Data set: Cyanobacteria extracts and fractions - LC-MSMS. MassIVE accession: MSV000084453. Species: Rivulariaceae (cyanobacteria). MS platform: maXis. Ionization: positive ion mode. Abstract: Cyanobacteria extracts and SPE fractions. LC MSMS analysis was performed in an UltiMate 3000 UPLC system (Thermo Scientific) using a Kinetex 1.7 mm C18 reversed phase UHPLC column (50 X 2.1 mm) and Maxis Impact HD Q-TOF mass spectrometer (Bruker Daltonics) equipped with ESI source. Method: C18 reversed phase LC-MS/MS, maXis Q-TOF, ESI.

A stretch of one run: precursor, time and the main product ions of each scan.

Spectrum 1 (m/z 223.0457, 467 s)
73.011 <4> | 151.000 <6> | 169.012 <5> | 189.001 <3> | 190.980 <75>
191.981 <11> | 192.978 <6> | 196.956 <5> | 207.013 <93> | 208.013 <12>
208.992 <100> | 209.993 <13> | 210.991 <9>

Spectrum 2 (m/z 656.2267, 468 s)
73.011 <9> | 149.019 <8> | 211.000 <9> | 223.046 <46> | 224.045 <9>
225.026 <14> | 266.984 <10> | 284.996 <29> | 285.997 <8> | 286.997 <8>
299.051 <29> | 300.049 <10> | 355.061 <100> | 356.061 <37> | 357.059 <23>
359.020 <23> | 371.092 <27> | 372.091 <14> | 429.082 <12> | 467.098 <16>
541.119 <12> | 542.129 <8>

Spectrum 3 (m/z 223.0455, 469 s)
73.010 <4> | 150.999 <5> | 169.011 <7> | 189.000 <4> | 190.980 <76>
191.981 <9> | 192.978 <6> | 196.956 <5> | 207.013 <84> | 208.014 <10>
208.992 <100> | 209.993 <13> | 210.990 <8> | 214.967 <3>

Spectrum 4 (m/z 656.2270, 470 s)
149.020 <11> | 167.032 <9> | 211.000 <13> | 223.045 <45> | 225.024 <14>
239.077 <11> | 266.984 <8> | 281.037 <11> | 284.997 <27> | 285.996 <10>
286.994 <12> | 299.050 <27> | 355.060 <100> | 356.062 <43> | 357.058 <20>
359.019 <15> | 360.020 <10> | 371.092 <24> | 372.096 <13> | 429.083 <19>
467.099 <18> | 541.122 <13>

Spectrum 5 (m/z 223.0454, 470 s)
73.010 <6> | 132.985 <3> | 150.999 <6> | 169.012 <9> | 190.980 <64>
191.981 <9> | 192.977 <7> | 194.975 <4> | 207.013 <75> | 208.014 <11>
208.993 <100> | 209.993 <14> | 210.990 <10> | 214.966 <3>

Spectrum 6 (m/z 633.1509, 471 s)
73.010 <1> | 223.046 <2> | 224.046 <1> | 225.039 <1> | 226.025 <1>
262.239 <1> | 266.984 <1> | 284.996 <1> | 285.997 <1> | 286.996 <1>
299.050 <2> | 300.052 <1> | 301.046 <1> | 355.060 <2> | 356.061 <2>
357.060 <4> | 358.061 <1> | 359.017 <1> | 360.020 <1> | 361.018 <1>
373.092 <1> | 633.150 <100>

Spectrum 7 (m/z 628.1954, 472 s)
149.020 <8> | 167.033 <8> | 223.046 <53> | 224.046 <9> | 225.025 <27>
266.983 <13> | 281.037 <12> | 284.997 <34> | 285.995 <7> | 299.048 <48>
300.051 <9> | 301.050 <7> | 303.009 <6> | 341.007 <9> | 355.060 <100>
356.061 <36> | 357.058 <26> | 359.018 <20> | 360.019 <8> | 371.092 <16>
372.093 <6> | 429.082 <7>

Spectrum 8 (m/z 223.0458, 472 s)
150.996 <4> | 169.012 <6> | 178.942 <3> | 180.956 <3> | 190.980 <83>
191.980 <14> | 192.978 <11> | 196.953 <7> | 207.013 <77> | 208.015 <11>
208.993 <100> | 209.994 <12> | 210.990 <9>

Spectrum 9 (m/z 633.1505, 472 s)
223.046 <2> | 224.048 <1> | 225.042 <1> | 226.028 <1> | 227.022 <1>
262.237 <1> | 268.982 <1> | 284.999 <1> | 286.993 <1> | 299.051 <1>
300.052 <1> | 301.045 <1> | 355.060 <2> | 356.063 <2> | 357.060 <3>
358.060 <1> | 373.092 <1> | 633.150 <100>

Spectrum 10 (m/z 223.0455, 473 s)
73.010 <4> | 91.024 <4> | 132.987 <8> | 136.058 <4> | 136.980 <4>
155.951 <4> | 164.947 <3> | 169.012 <8> | 190.980 <95> | 191.982 <11>
192.978 <6> | 194.977 <5> | 196.955 <4> | 198.964 <3> | 207.013 <91>
208.010 <9> | 208.992 <100> | 209.996 <15> | 210.988 <9> | 214.969 <11>

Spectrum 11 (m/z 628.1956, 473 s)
73.010 <7> | 223.045 <41> | 224.047 <9> | 225.026 <31> | 266.983 <12>
281.038 <11> | 284.996 <35> | 285.996 <11> | 297.070 <9> | 299.048 <48>
300.051 <17> | 301.048 <8> | 341.007 <7> | 355.061 <100> | 356.061 <35>
357.057 <18> | 359.020 <19> | 360.022 <6> | 361.016 <8> | 371.093 <22>
372.091 <8> | 429.085 <7>

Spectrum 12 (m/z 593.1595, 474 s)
73.011 <9> | 149.021 <14> | 167.034 <13> | 221.068 <21> | 239.078 <39>
252.864 <11> | 266.981 <14> | 267.985 <15> | 281.036 <32> | 284.994 <74>
285.991 <23> | 299.048 <45> | 300.044 <13> | 310.301 <9> | 313.264 <10>
344.964 <14> | 355.060 <100> | 356.059 <39> | 357.053 <17> | 418.984 <17>
420.003 <9> | 420.987 <14>

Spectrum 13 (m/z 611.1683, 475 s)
73.011 <12> | 149.019 <8> | 167.032 <7> | 223.045 <34> | 225.027 <11>
226.027 <7> | 266.986 <11> | 281.039 <8> | 284.996 <50> | 285.997 <14>
286.994 <7> | 299.049 <19> | 341.009 <8> | 355.060 <100> | 356.061 <35>
357.057 <17> | 359.017 <23> | 360.015 <8> | 361.021 <6> | 371.092 <21>
373.076 <8> | 429.080 <8>

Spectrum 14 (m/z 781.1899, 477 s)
91.020 <3> | 142.912 <58> | 144.909 <5> | 149.108 <4> | 223.050 <4>
429.092 <4> | 657.624 <7> | 658.621 <5> | 718.635 <5> | 777.572 <17>
778.575 <18> | 779.463 <4> | 781.191 <100>

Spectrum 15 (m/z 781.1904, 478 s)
142.913 <31> | 184.872 <4> | 216.903 <3> | 281.036 <3> | 284.800 <3>
297.070 <4> | 300.053 <6> | 346.782 <4> | 357.061 <4> | 359.013 <3>
430.084 <4> | 446.711 <3> | 656.605 <3> | 718.644 <4> | 777.565 <11>
778.570 <13> | 778.681 <3> | 779.580 <5> | 781.190 <100>

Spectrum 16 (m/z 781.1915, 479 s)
142.913 <16> | 164.897 <3> | 184.867 <3> | 196.066 <2> | 223.046 <3>
225.027 <2> | 244.826 <2> | 295.146 <2> | 312.812 <2> | 355.053 <4>
356.063 <3> | 357.054 <3> | 415.025 <2> | 644.608 <3> | 657.609 <3>
658.624 <3> | 718.635 <3> | 719.635 <3> | 777.564 <15> | 778.579 <8>
779.583 <5> | 781.191 <100>

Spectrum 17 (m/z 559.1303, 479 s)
101.045 <5> | 184.870 <23> | 216.906 <6> | 222.080 <5> | 242.833 <10>
257.249 <5> | 282.268 <6> | 284.797 <9> | 295.151 <5> | 346.778 <6>
557.388 <9> | 557.452 <8> | 559.128 <100>

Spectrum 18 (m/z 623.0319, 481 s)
125.963 <4> | 287.934 <5> | 289.930 <8> | 291.922 <4> | 331.943 <10>
351.951 <7> | 353.944 <4> | 373.954 <5> | 393.964 <22> | 395.960 <5>
413.969 <14> | 415.966 <12> | 455.983 <16> | 457.981 <4> | 475.990 <19>
477.985 <38> | 478.982 <4> | 540.004 <95> | 541.005 <9> | 558.016 <33>
604.602 <4> | 623.032 <100>

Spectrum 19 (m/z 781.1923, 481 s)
124.995 <4> | 142.913 <39> | 144.910 <6> | 184.864 <4> | 285.219 <3>
285.800 <6> | 299.042 <6> | 341.010 <6> | 355.053 <5> | 357.050 <3>
430.090 <4> | 446.716 <4> | 494.481 <4> | 613.491 <4> | 645.596 <5>
657.637 <3> | 658.620 <6> | 718.623 <4> | 777.570 <28> | 778.572 <23>
779.571 <12> | 781.191 <100>

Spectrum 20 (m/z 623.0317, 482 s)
269.923 <5> | 289.929 <6> | 331.942 <9> | 351.950 <4> | 393.964 <16>
413.970 <9> | 415.967 <10> | 455.981 <13> | 457.977 <5> | 475.988 <16>
477.984 <32> | 540.004 <89> | 541.007 <10> | 558.015 <25> | 623.032 <100>

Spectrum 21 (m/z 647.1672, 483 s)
184.866 <6> | 242.028 <3> | 250.235 <4> | 262.237 <3> | 264.255 <12>
280.253 <4> | 282.267 <4> | 284.800 <3> | 339.181 <2> | 357.047 <2>
370.077 <3> | 413.260 <3> | 500.476 <3> | 502.497 <4> | 520.497 <3>
630.620 <5> | 644.485 <3> | 644.597 <8> | 645.155 <3> | 645.494 <21>
645.594 <4> | 647.164 <100>

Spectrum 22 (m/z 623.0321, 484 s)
287.936 <4> | 289.931 <6> | 331.943 <9> | 333.938 <4> | 351.951 <8>
353.946 <6> | 393.963 <19> | 413.971 <11> | 415.967 <13> | 455.981 <17>
457.977 <4> | 475.989 <17> | 477.984 <34> | 478.988 <4> | 540.003 <84>
541.006 <10> | 558.015 <26> | 623.032 <100>

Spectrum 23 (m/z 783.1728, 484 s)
136.040 <2> | 142.917 <2> | 184.867 <2> | 194.980 <3> | 225.045 <2>
260.843 <2> | 284.802 <2> | 302.056 <2> | 346.774 <2> | 355.057 <3>
357.064 <3> | 358.054 <2> | 430.087 <2> | 573.133 <1> | 582.690 <1>
718.638 <3> | 719.651 <3> | 779.578 <5> | 780.574 <4> | 781.054 <2>
781.196 <22> | 783.172 <100>

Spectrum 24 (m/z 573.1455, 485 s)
184.867 <1> | 200.934 <1> | 224.048 <1> | 225.029 <2> | 226.026 <1>
227.031 <1> | 237.063 <3> | 238.063 <2> | 239.062 <5> | 281.035 <1>
282.037 <1> | 283.034 <1> | 285.001 <1> | 286.994 <1> | 299.048 <2>
300.050 <2> | 301.051 <3> | 355.064 <1> | 356.060 <2> | 357.056 <3>
358.058 <1> | 573.145 <100>

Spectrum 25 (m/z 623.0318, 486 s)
289.932 <5> | 291.928 <4> | 331.943 <11> | 351.950 <6> | 373.956 <4>
393.963 <20> | 413.972 <13> | 415.966 <12> | 455.981 <15> | 457.976 <5>
475.990 <16> | 477.986 <34> | 540.004 <89> | 541.007 <8> | 558.015 <26>
623.032 <100>

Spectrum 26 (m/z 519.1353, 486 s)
73.010 <9> | 147.040 <16> | 149.020 <31> | 150.020 <4> | 167.032 <33>
221.065 <7> | 223.046 <5> | 225.026 <17> | 239.076 <7> | 281.037 <37>
282.038 <9> | 283.019 <8> | 299.049 <100> | 300.050 <30> | 301.049 <13>
326.956 <13> | 344.966 <22> | 345.970 <6> | 346.967 <6> | 359.018 <11>
415.029 <8> | 416.028 <7>

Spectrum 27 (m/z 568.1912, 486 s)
73.010 <9> | 149.019 <14> | 167.031 <11> | 223.045 <38> | 225.024 <24>
237.063 <100> | 238.062 <26> | 239.061 <12> | 281.037 <27> | 282.037 <9>
284.997 <26> | 285.998 <9> | 299.050 <71> | 300.050 <18> | 301.047 <12>
344.967 <8> | 355.059 <49> | 356.060 <21> | 357.057 <12> | 359.020 <15>
371.091 <11> | 415.032 <12>

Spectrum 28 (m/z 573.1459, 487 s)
149.020 <1> | 184.866 <2> | 223.047 <1> | 225.029 <2> | 226.027 <1>
227.023 <1> | 237.062 <6> | 238.064 <2> | 239.061 <3> | 281.037 <1>
282.037 <1> | 284.999 <1> | 286.992 <1> | 299.049 <3> | 300.053 <1>
301.045 <3> | 302.053 <1> | 346.780 <1> | 356.059 <1> | 357.060 <2>
358.060 <1> | 573.145 <100>

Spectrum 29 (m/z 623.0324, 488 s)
289.930 <5> | 290.914 <4> | 291.926 <5> | 331.942 <10> | 351.950 <6>
393.964 <16> | 413.971 <10> | 415.966 <11> | 455.982 <14> | 457.975 <5>
475.990 <17> | 477.984 <33> | 540.004 <78> | 541.006 <9> | 558.016 <25>
623.031 <100>

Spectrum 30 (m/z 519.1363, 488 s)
73.012 <6> | 147.043 <7> | 149.020 <29> | 150.020 <8> | 167.031 <19>
168.031 <7> | 184.868 <9> | 207.010 <5> | 223.045 <14> | 225.025 <24>
226.027 <9> | 239.079 <5> | 281.035 <34> | 282.037 <9> | 283.012 <5>
299.048 <100> | 300.047 <15> | 301.050 <11> | 326.950 <6> | 344.973 <18>
359.025 <5> | 517.371 <8>
